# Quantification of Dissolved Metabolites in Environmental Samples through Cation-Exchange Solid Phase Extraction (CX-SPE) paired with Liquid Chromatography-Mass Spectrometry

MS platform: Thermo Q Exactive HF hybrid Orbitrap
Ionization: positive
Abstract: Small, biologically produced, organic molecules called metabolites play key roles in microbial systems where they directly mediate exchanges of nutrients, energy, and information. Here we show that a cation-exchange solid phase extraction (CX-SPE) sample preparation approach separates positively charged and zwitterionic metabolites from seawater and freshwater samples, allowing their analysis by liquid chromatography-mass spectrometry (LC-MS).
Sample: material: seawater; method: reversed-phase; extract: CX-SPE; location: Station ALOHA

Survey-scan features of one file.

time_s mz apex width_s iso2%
465 303.076 1.5e5 5 -
465 168.546 1.2e5 6 -
465 502.099 1.0e5 4 -
465 259.097 9.8e4 7 -
466 348.275 1.9e5 4 -
466 254.118 1.4e5 4 -
466 249.185 1.3e5 3 -
466 255.138 1.3e5 3 -
466 251.107 1.0e5 2 -
466 210.075 1.0e5 2 -
466 187.112 9.4e4 4 -
466 295.227 9.3e4 3 -
466 317.175 8.5e4 4 -
466 227.070 4.1e5 3 -
466 228.062 1.5e5 7 -
466 221.117 1.3e5 5 -
466 225.058 1.3e5 3 -
466 350.175 1.1e5 10 -
466 297.112 1.0e5 4 -
466 113.036 9.9e4 3 -
466 203.107 3.5e5 5 -
466 275.072 1.1e5 2 -
466 124.041 1.1e5 3 -
467 208.079 2.0e5 4 -
467 277.155 1.3e5 3 -
467 209.557 1.3e5 2 -
467 239.586 9.5e4 3 -
468 317.139 4.3e5 4 -
468 298.144 2.2e5 3 -
468 180.039 2.0e5 3 -
468 315.149 1.3e5 11 -
468 189.044 9.6e4 3 -
468 99.532 8.4e4 29 -
469 253.086 2.9e5 6 -
469 235.133 2.7e5 3 -
469 258.207 2.2e5 3 -
469 124.041 1.1e5 4 -
469 215.146 8.1e4 5 -
469 277.180 8.1e4 5 -
469 217.122 3.1e5 6 -
